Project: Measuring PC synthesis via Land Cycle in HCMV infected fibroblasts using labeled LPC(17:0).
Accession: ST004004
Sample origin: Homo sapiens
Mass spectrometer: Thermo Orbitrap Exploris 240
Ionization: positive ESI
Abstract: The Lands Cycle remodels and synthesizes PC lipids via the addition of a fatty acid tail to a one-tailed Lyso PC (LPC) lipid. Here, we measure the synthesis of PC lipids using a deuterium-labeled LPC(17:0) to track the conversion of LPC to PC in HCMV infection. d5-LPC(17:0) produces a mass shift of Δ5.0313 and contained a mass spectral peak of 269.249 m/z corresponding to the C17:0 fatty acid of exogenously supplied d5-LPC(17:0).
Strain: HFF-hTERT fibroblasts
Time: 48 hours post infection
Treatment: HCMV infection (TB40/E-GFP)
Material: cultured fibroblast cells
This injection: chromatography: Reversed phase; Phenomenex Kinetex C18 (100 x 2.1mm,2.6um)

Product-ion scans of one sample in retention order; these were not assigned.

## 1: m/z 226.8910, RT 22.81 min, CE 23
(226.8909, 100)
(137.9023, 57)
(136.1272, 54)
(58.9459, 53)

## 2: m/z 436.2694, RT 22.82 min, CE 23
(425.2251, 67)
(322.7717, 59)
(252.2107, 59)
(228.9705, 80)
(228.9579, 100)
(136.0278, 57)
(88.0715, 54)
(77.0661, 54)

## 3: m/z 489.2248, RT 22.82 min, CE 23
(489.2254, 100)
(476.1440, 5)
(390.9660, 4)
(367.4337, 5)
(326.9845, 5)
(276.0051, 5)
(154.2014, 4)
(83.9816, 5)

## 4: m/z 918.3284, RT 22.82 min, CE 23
(239.0374, 80)
(228.9682, 100)
(228.1846, 82)
(186.0299, 89)

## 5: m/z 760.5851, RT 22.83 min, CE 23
(505.1062, 36)
(431.0869, 50)
(417.0352, 38)
(415.0364, 31)
(357.0681, 38)
(301.0595, 38)
(300.0625, 35)
(299.0615, 75)
(281.0517, 39)
(184.0734, 100)

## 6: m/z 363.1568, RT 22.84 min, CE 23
(363.1568, 100)
(294.8763, 14)
(95.8339, 15)
(69.2477, 13)
(68.3305, 19)
(63.8569, 13)
(61.7018, 14)
(60.5241, 13)
(53.4605, 14)
(52.4811, 13)

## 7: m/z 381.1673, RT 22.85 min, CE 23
(381.1673, 100)
(375.9667, 4)
(362.9309, 5)
(336.2986, 5)
(222.8782, 5)
(184.2065, 5)
(159.0428, 5)
(82.9198, 4)

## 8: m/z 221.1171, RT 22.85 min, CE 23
(221.1172, 100)
(122.0209, 6)
(111.0493, 6)
(97.1349, 6)
(90.9767, 12)
(76.9825, 5)
(61.9017, 6)

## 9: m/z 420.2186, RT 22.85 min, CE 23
(256.7423, 61)
(228.9662, 100)
(86.0328, 69)
(78.9657, 64)

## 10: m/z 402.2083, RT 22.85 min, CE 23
(373.0090, 96)
(137.0954, 99)
(93.9123, 96)
(71.0542, 97)
(52.0540, 100)

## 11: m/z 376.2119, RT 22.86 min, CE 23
(280.6497, 26)
(250.1916, 26)
(228.9686, 100)
(196.1539, 25)
(90.8191, 30)
(53.2759, 28)
(51.7792, 30)
(50.1206, 29)

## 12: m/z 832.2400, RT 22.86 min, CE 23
(686.4022, 11)
(682.3173, 11)
(429.0891, 25)
(415.0368, 20)
(355.0704, 100)
(299.0626, 46)
(281.0504, 14)
(239.0953, 16)
(228.9691, 23)
(221.0844, 27)

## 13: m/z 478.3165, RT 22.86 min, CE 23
(228.9631, 100)
(227.6479, 27)
(200.5287, 27)
(106.3538, 28)
(79.7285, 27)
(78.0256, 32)
(77.3936, 30)
(76.5946, 28)
(73.2988, 27)
(59.6979, 27)

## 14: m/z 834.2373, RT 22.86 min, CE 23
(357.0684, 72)
(356.0753, 62)
(342.9356, 48)
(287.8551, 47)
(228.9736, 95)
(228.9590, 100)
(179.1635, 44)
(126.0268, 44)

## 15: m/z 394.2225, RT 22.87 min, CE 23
(353.0500, 89)
(306.2795, 100)
(302.2377, 87)
(188.8767, 77)
(183.1298, 86)
(172.9113, 75)
(113.8696, 94)

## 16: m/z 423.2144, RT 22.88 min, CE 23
(423.2142, 100)
(391.2224, 5)
(378.4164, 5)
(228.9738, 8)
(228.9591, 9)
(202.0889, 10)
(171.9272, 5)

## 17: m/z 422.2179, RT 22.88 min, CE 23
(197.6835, 79)
(183.2716, 79)
(157.2719, 84)
(132.5594, 99)
(102.1791, 100)
(91.3567, 80)
(90.9169, 80)
(90.8888, 75)
(68.7433, 93)

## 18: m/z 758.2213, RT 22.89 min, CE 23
(503.1074, 42)
(429.0878, 49)
(415.0366, 38)
(359.0281, 39)
(355.0695, 47)
(299.0615, 100)
(281.0514, 31)
(239.0952, 15)
(221.0844, 16)
(149.0450, 17)

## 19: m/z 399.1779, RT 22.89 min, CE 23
(399.1777, 100)
(161.8561, 1)
(118.1481, 1)
(83.9568, 1)

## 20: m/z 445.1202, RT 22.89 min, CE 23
(336.1446, 100)
(234.2891, 91)
(130.9322, 84)

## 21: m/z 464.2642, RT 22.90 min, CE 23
(432.6967, 52)
(252.9798, 45)
(228.9640, 100)
(127.1333, 39)
(103.8660, 45)
(63.0557, 43)
(62.9093, 49)

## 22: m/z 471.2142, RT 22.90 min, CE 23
(471.2146, 100)
(247.7473, 19)
(214.7500, 16)
(106.9492, 15)
(70.0826, 17)

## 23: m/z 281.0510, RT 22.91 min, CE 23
(281.0515, 100)
(216.0202, 39)
(198.1415, 37)
(58.9621, 40)

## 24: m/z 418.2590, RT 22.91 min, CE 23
(266.1631, 34)
(256.7253, 37)
(236.9958, 36)
(228.9755, 39)
(228.9621, 100)
(216.9115, 39)
(100.9334, 37)
(96.0150, 33)
(71.1003, 34)

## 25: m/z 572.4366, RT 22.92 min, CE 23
(507.8196, 80)
(331.7966, 71)
(319.3730, 69)
(298.7378, 74)
(289.7773, 80)
(206.1791, 77)
(176.0848, 100)
(163.8974, 74)
(72.9575, 67)
(72.0729, 70)

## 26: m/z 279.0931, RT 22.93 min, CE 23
(279.0933, 100)
(228.9693, 10)
(165.8537, 6)
(146.8411, 5)
(136.9361, 5)
(135.9592, 5)
(133.8338, 5)

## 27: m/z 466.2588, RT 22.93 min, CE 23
(408.1310, 64)
(228.9659, 100)
(192.0644, 57)
(175.9709, 65)
(137.1064, 72)
(131.8547, 57)
(115.9660, 55)
(85.0621, 59)
(60.8939, 58)
(53.9877, 54)

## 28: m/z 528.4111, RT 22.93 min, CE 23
(492.0756, 100)
(488.0272, 73)
(313.7426, 77)
(248.7740, 76)
(237.9287, 72)
(210.2484, 67)
(99.0896, 70)
(92.0360, 71)
(84.9882, 67)
(71.8783, 66)

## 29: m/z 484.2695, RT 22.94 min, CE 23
(467.3508, 53)
(446.0464, 51)
(358.2427, 45)
(242.7819, 45)
(237.0217, 55)
(228.9663, 100)
(179.9106, 44)
(68.9312, 41)
(64.8831, 48)

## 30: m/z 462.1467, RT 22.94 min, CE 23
(418.4546, 93)
(336.1093, 94)
(293.0305, 92)
(280.8516, 81)
(228.9698, 99)
(223.8449, 100)
(215.8348, 100)
(168.8177, 83)
(81.1073, 82)
(55.9438, 83)

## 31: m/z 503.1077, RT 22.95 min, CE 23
(415.0370, 57)
(344.9757, 31)
(299.0622, 100)
(281.0508, 30)
(247.8234, 23)
(246.9149, 25)
(239.0952, 34)
(223.2372, 22)
(161.0238, 22)
(67.9100, 24)

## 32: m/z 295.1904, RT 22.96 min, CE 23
(228.9645, 100)
(175.2104, 42)
(175.0784, 32)
(164.9209, 59)
(151.1219, 41)
(100.1003, 39)
(97.9965, 34)
(96.9442, 40)
(70.8958, 45)
(56.9597, 38)

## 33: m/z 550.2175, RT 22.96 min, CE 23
(460.8268, 54)
(292.1434, 54)
(289.6483, 54)
(272.4677, 50)
(259.3566, 50)
(228.9696, 100)
(100.7095, 54)
(88.3895, 50)
(86.5427, 55)
(85.3294, 52)

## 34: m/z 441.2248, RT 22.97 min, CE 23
(441.2245, 100)
(424.9060, 3)
(382.9826, 3)
(228.9725, 6)
(202.0656, 5)
(191.0665, 3)
(51.9620, 2)

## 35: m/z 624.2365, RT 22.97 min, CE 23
(461.7175, 59)
(448.4430, 54)
(440.1001, 54)
(358.1045, 58)
(288.3272, 62)
(228.9626, 100)
(164.9213, 53)
(123.9009, 58)
(71.0402, 59)

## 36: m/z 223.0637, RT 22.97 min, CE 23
(223.0639, 99)
(213.0278, 22)
(202.0778, 100)
(188.1012, 23)
(159.8005, 20)
(78.9628, 18)
(70.0240, 19)

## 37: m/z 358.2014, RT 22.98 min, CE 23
(300.9612, 19)
(259.1810, 18)
(251.7725, 20)
(202.0780, 100)
(125.0466, 17)

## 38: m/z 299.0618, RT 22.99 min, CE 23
(225.1266, 30)
(202.0777, 100)
(139.9484, 16)
(82.0687, 15)

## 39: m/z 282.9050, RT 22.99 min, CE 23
(276.7260, 20)
(202.0778, 100)
(103.9316, 18)

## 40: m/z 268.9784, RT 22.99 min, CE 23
(228.9716, 17)
(202.0779, 100)
(134.0573, 17)
(131.9164, 14)
(56.0835, 16)

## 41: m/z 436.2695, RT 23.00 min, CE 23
(393.9290, 20)
(385.6832, 19)
(378.2088, 19)
(310.2439, 20)
(228.9614, 29)
(203.0811, 23)
(202.0782, 100)
(101.8811, 20)
(87.0167, 21)

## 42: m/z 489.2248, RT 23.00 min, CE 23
(489.2252, 100)
(471.7621, 6)
(421.8767, 6)
(202.0778, 31)
(191.9849, 5)
(186.1959, 6)
(97.0006, 5)
(92.9746, 5)

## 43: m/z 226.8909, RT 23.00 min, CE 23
(226.8911, 56)
(218.0964, 21)
(202.0772, 100)
(173.0452, 21)
(146.8764, 20)
(135.0804, 21)
(87.0485, 19)
(84.0575, 20)
(83.8895, 23)
(55.0091, 21)

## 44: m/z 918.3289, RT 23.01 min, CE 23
(673.2821, 16)
(457.5244, 16)
(392.8112, 16)
(342.8336, 15)
(333.3550, 16)
(325.1128, 16)
(239.9266, 15)
(228.9658, 28)
(202.0778, 100)
(186.8046, 16)

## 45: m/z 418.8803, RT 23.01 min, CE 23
(228.9640, 58)
(226.9647, 23)
(203.0808, 18)
(202.0777, 100)
(104.8652, 17)
(86.8697, 16)
(63.9663, 17)
(57.0218, 22)

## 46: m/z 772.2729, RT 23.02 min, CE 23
(662.0220, 22)
(369.1206, 22)
(284.7972, 21)
(202.0777, 100)
(169.1366, 23)
(140.1829, 20)
(121.9822, 18)

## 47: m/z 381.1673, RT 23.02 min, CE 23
(381.1672, 100)
(138.2745, 3)
(94.8451, 4)
(88.1813, 4)
(77.5948, 4)
(58.2374, 4)
(57.5806, 4)

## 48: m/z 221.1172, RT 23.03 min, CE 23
(221.1174, 100)
(147.0506, 7)
(126.1206, 8)
(90.9767, 31)
(69.0660, 8)

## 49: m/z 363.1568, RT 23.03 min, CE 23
(363.1567, 100)
(356.3451, 17)
(294.8786, 23)
(167.8567, 14)
(58.9635, 14)

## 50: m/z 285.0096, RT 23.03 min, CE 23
(276.1243, 47)
(202.0656, 100)
(175.8216, 50)
(83.1048, 48)
(72.0964, 56)
(69.9093, 46)

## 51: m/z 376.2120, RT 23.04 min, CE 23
(303.8712, 36)
(228.9705, 100)
(97.0374, 31)
(94.8740, 39)
(57.9980, 32)

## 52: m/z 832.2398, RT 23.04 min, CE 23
(630.8351, 8)
(429.0896, 9)
(415.0388, 14)
(355.0698, 100)
(299.0624, 23)
(295.1040, 9)
(281.0515, 12)
(239.0947, 11)
(228.9702, 12)
(221.0854, 10)

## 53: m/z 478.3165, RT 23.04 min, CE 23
(454.9719, 88)
(408.0756, 97)
(293.8571, 93)
(65.0876, 96)
(53.9245, 100)

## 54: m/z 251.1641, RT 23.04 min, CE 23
(251.1638, 100)
(228.9612, 27)
(135.0805, 60)
(56.0467, 19)
(53.9989, 16)

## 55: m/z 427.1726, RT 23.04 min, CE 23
(427.1717, 100)
(391.2831, 13)
(111.8999, 13)

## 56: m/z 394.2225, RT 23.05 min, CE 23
(342.3417, 52)
(314.7574, 52)
(245.0876, 56)
(228.9609, 100)
(222.9297, 56)
(109.9615, 47)
(89.9447, 49)

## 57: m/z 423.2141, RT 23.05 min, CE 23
(423.2133, 100)
(346.9796, 7)
(236.0456, 7)
(228.9635, 11)
(221.0193, 6)

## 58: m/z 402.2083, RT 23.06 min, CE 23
(386.0474, 29)
(306.8568, 33)
(228.9599, 100)
(180.8412, 30)
(131.0205, 29)
(118.8915, 37)

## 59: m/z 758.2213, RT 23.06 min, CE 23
(503.1075, 66)
(429.0888, 68)
(415.0372, 34)
(359.0276, 35)
(355.0701, 46)
(299.0616, 100)
(281.0500, 31)
(239.0950, 26)
(221.0849, 13)
(167.0557, 14)

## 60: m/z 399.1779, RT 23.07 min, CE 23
(399.1776, 100)
(391.1810, 2)
(191.8505, 2)
(186.9002, 2)
(134.1176, 2)

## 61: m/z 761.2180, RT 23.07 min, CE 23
(506.1068, 21)
(432.0914, 21)
(431.0876, 22)
(417.0360, 26)
(356.0710, 25)
(301.0609, 28)
(300.0616, 38)
(299.0603, 21)
(228.9693, 56)
(184.0733, 100)

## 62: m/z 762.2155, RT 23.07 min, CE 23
(582.7988, 51)
(516.1140, 60)
(507.1003, 52)
(283.0500, 69)
(281.0502, 58)
(270.1176, 52)
(202.0887, 100)
(127.9288, 49)
(108.8595, 48)
(101.0532, 51)

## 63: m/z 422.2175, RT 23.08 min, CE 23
(395.4075, 67)
(228.9634, 100)
(152.1934, 65)
(137.8553, 70)
(106.0596, 57)
(96.9864, 56)
(56.0640, 57)

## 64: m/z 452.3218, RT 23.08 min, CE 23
(228.9740, 87)
(228.9575, 100)
(200.1106, 25)
(133.1661, 24)
(113.1458, 23)
(64.0660, 22)
(58.9436, 23)
(51.9950, 28)

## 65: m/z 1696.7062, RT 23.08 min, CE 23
(1072.8647, 90)
(677.3082, 92)
(542.3323, 94)
(458.0571, 93)
(410.0383, 99)
(290.3992, 97)
(229.8771, 90)
(185.8163, 92)
(157.6679, 100)
(152.5160, 94)

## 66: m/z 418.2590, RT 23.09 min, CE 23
(349.8128, 45)
(228.9707, 100)
(228.9594, 47)
(202.0892, 75)
(201.2264, 41)
(161.9892, 54)
(147.9054, 44)
(52.9374, 48)

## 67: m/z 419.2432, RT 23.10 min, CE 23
(351.7257, 47)
(299.1685, 51)
(251.7159, 60)
(245.7576, 54)
(208.8840, 51)
(202.0891, 100)
(173.1414, 56)
(60.0008, 56)

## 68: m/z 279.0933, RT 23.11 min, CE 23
(279.0932, 100)
(228.9688, 11)
(228.9565, 7)
(202.0890, 11)
(169.9159, 7)
(146.9389, 6)
(135.9051, 5)
(123.0855, 6)
(65.9965, 6)

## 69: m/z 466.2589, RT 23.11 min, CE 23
(432.6683, 55)
(386.4120, 51)
(347.1324, 68)
(202.0891, 100)
(161.1321, 56)
(125.0773, 62)
(70.0412, 49)

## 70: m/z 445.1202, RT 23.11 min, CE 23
(359.0281, 100)
(352.1527, 83)
(330.4407, 77)
(226.4390, 80)
(208.5992, 89)
(187.1421, 77)
(165.7540, 97)
(161.3372, 89)
(78.2265, 75)
(76.1858, 82)

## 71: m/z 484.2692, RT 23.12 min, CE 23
(484.2744, 100)
(453.4027, 43)
(402.4915, 49)
(366.8543, 42)
(308.0265, 43)
(275.8962, 45)
(227.0276, 41)
(215.2498, 42)
(62.9708, 39)

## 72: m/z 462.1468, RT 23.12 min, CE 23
(282.1290, 51)
(228.9613, 100)
(202.0658, 84)
(179.1551, 45)
(133.9109, 43)
(106.9032, 57)

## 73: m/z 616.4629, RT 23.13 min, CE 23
(616.4662, 100)
(451.4318, 88)
(446.1858, 93)
(353.1354, 94)

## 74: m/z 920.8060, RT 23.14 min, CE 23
(737.7363, 79)
(302.8173, 60)
(228.9704, 100)
(202.0888, 96)

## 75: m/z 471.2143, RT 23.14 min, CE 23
(471.2128, 100)
(301.8495, 19)
(284.9937, 20)
(272.2521, 22)
(177.0885, 19)
(102.0462, 21)
(78.9050, 19)
(70.0939, 20)

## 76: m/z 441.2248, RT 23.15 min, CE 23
(441.2243, 100)
(411.4992, 3)
(395.1714, 3)
(310.0436, 3)
(228.9587, 5)
(206.8459, 2)
(160.8866, 3)
(136.8640, 3)
(104.0742, 3)
(88.9780, 2)

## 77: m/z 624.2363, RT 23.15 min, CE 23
(356.3242, 69)
(298.1381, 70)
(250.8941, 66)
(228.9704, 100)
(108.9933, 65)
(99.9560, 71)

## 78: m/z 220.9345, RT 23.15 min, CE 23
(117.1247, 19)
(115.0257, 21)
(94.0348, 19)
(91.1229, 20)
(90.9767, 100)

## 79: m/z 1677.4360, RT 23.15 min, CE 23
(1637.5497, 100)
(1348.1356, 90)
(1086.2393, 99)
(870.6204, 97)
(326.1181, 96)
(243.6285, 88)
(225.6253, 94)
(217.5826, 94)
(192.9258, 94)
(162.3546, 88)

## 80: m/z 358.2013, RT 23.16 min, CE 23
(324.8918, 47)
(280.8791, 49)
(202.0656, 100)
(174.0054, 52)
(171.8864, 43)
(130.8648, 49)

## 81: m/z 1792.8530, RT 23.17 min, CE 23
(1232.1578, 96)
(739.3344, 84)
(673.8164, 88)
(464.9194, 94)
(305.5020, 96)
(248.4499, 83)
(228.6605, 89)
(223.8832, 87)
(162.9284, 87)
(152.6938, 100)

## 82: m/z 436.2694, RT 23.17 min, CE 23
(234.8141, 42)
(228.9730, 90)
(228.9597, 100)
(227.8677, 41)
(117.1558, 45)
(109.1347, 43)
(73.0331, 46)
(51.9025, 44)

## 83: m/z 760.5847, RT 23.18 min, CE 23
(505.1068, 49)
(431.0887, 46)
(417.0351, 54)
(355.0707, 44)
(301.0594, 45)
(300.0624, 37)
(299.0612, 100)
(281.0523, 40)
(228.9648, 32)
(184.0732, 86)

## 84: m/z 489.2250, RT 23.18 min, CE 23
(489.2242, 100)
(418.9914, 6)
(301.0187, 5)
(264.8544, 5)
(228.9641, 7)
(143.9220, 5)
(102.8867, 4)

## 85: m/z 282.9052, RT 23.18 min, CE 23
(248.0009, 55)
(229.1148, 54)
(202.0657, 100)
(136.9680, 47)
(71.9761, 52)
(66.0492, 49)

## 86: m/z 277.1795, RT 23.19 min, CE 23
(277.1798, 100)
(247.0707, 11)
(236.8192, 11)
(139.2731, 11)
(131.4548, 10)
(117.6222, 12)
(112.2321, 11)
(76.8537, 12)
(71.8074, 11)
(58.8371, 11)

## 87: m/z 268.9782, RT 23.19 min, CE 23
(265.1419, 44)
(228.9746, 69)
(228.9618, 100)
(59.9990, 40)
(57.0869, 41)
(55.0390, 40)
(53.0140, 44)

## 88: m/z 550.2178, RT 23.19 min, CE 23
(413.9354, 92)
(356.9712, 97)
(327.0079, 87)
(297.0076, 100)
(273.9221, 94)
(151.0710, 85)
(149.8355, 90)
(128.1423, 100)

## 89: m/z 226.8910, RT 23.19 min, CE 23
(226.8917, 100)
(181.5044, 63)
(141.7505, 77)
(108.5580, 60)
(100.4909, 68)
(99.6920, 70)
(94.8938, 71)
(65.5369, 72)
(65.1693, 82)
(61.7701, 69)

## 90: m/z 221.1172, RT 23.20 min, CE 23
(221.1172, 100)
(90.9768, 28)
(90.0037, 6)
(50.9697, 5)

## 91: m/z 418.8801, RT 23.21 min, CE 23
(250.7125, 98)
(219.6783, 92)
(157.6249, 92)
(105.4188, 87)
(92.7175, 87)
(87.4458, 100)
(86.1192, 86)
(81.7364, 100)
(79.3919, 98)
(71.9795, 99)

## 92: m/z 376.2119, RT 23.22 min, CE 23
(260.8102, 26)
(228.9686, 100)
(208.7793, 24)
(110.9318, 30)
(87.9714, 26)
(58.9921, 28)

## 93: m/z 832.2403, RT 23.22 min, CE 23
(429.0898, 21)
(415.0378, 15)
(359.0288, 11)
(355.0696, 100)
(299.0624, 38)
(281.0503, 15)
(228.9721, 12)
(228.9602, 15)
(221.0847, 28)
(206.1534, 11)

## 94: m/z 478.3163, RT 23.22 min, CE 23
(413.7975, 55)
(408.0285, 100)
(251.9952, 59)
(233.7970, 61)
(228.9662, 89)
(213.0283, 57)
(191.2334, 57)
(90.8913, 61)
(72.0611, 58)
(61.9518, 56)

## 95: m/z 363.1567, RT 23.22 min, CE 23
(363.1570, 100)
(270.3247, 17)
(228.9708, 36)
(228.9586, 22)
(110.0710, 17)

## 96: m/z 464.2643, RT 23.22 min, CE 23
(452.4549, 68)
(257.1090, 77)
(228.9651, 79)
(214.0399, 63)
(189.8369, 68)
(153.0715, 70)
(88.9784, 100)

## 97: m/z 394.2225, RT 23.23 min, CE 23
(314.2176, 42)
(228.9643, 80)
(212.9166, 46)
(100.0282, 46)
(88.9783, 100)
(82.9753, 50)
(68.0495, 54)

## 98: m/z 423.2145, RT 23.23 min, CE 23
(423.2137, 100)
(335.2334, 6)
(332.3853, 8)
(269.9996, 6)
(228.9675, 7)
(58.8951, 7)

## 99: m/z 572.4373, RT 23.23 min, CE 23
(565.1991, 69)
(400.8307, 65)
(397.1689, 100)
(369.3476, 66)
(363.3729, 64)
(261.9205, 72)
(228.9701, 66)
(137.8568, 66)
(117.9756, 65)

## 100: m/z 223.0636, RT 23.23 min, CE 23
(223.0637, 81)
(202.0776, 100)
(198.8568, 15)
(102.9294, 14)

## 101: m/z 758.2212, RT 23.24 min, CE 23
(503.1077, 50)
(429.0884, 68)
(415.0355, 40)
(359.0288, 35)
(355.0697, 46)
(299.0616, 100)
(281.0507, 37)
(239.0952, 18)
(221.0852, 15)
(202.0777, 28)

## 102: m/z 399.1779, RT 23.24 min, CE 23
(399.1777, 100)
(338.0297, 2)
(228.9716, 2)
(202.0777, 11)
(166.8842, 2)
(146.9362, 2)
(100.9074, 2)
(83.9322, 2)
(82.1023, 2)
(73.9370, 2)

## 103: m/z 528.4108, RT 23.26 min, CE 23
(443.3144, 23)
(228.9646, 28)
(203.0818, 22)
(202.0768, 100)

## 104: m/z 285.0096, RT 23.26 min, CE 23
(228.9666, 27)
(202.0779, 100)
(201.0705, 16)
(137.8531, 17)
(113.0756, 16)
(82.9022, 21)
(73.0073, 17)
(61.9674, 15)

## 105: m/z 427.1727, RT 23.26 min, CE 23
(427.1729, 100)
(352.9806, 15)
(306.2146, 15)
(241.1585, 16)
(202.0780, 77)
(73.8935, 14)

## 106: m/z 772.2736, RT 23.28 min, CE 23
(581.2910, 17)
(499.5865, 17)
(349.9941, 15)
(238.2626, 17)
(222.2307, 19)
(202.0777, 100)
(86.0072, 15)

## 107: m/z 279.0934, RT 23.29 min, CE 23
(279.0931, 100)
(228.9692, 8)
(213.1511, 5)
(139.1810, 5)
(121.0540, 5)
(112.9747, 5)
(80.1163, 4)

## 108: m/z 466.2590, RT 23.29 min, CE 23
(293.0224, 63)
(243.7294, 50)
(228.9677, 100)
(227.9335, 54)
(223.9382, 58)
(114.0549, 62)
(88.9784, 80)
(84.9957, 53)

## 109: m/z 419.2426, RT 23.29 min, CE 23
(379.1981, 94)
(364.9671, 84)
(350.8957, 80)
(228.9702, 100)
(112.9336, 93)
(111.0263, 84)
(69.9867, 82)

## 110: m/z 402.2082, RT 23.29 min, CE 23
(251.0800, 84)
(228.9614, 82)
(144.0535, 100)
(93.9211, 92)
(75.0594, 90)
(61.0534, 77)

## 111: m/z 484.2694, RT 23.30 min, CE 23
(484.2746, 100)
(400.1889, 44)
(270.1116, 37)
(240.7258, 41)
(223.7508, 40)
(140.0474, 40)
(130.1314, 41)
(102.9433, 39)

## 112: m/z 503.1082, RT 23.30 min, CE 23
(415.0367, 100)
(302.9099, 44)
(299.0627, 91)
(281.0503, 56)
(222.9771, 58)
(167.0559, 50)
(118.9011, 44)
(113.0892, 39)

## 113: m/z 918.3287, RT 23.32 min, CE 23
(438.3769, 53)
(379.3512, 44)
(284.7974, 55)
(228.9688, 100)
(217.0542, 48)

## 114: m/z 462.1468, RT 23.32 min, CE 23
(455.4365, 83)
(416.8891, 100)
(320.8658, 80)
(213.8090, 76)
(202.9890, 79)
(118.0519, 86)
(114.9216, 85)
(92.0123, 76)
(88.9781, 75)
(50.9818, 77)

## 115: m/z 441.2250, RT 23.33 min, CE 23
(441.2241, 100)
(420.2811, 4)
(228.9621, 9)
(203.7567, 3)
(202.0658, 7)
(133.9892, 4)
(109.0164, 4)
(62.9825, 3)

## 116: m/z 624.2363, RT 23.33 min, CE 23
(272.7639, 97)
(243.0588, 94)
(107.8587, 100)
(72.9535, 100)

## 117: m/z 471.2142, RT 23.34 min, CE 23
(471.2145, 100)
(379.9281, 14)
(328.9917, 14)
(280.7644, 15)
(154.1861, 14)
(109.0487, 14)

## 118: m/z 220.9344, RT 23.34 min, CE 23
(202.0657, 55)
(202.0520, 30)
(90.9768, 100)
(80.0535, 27)
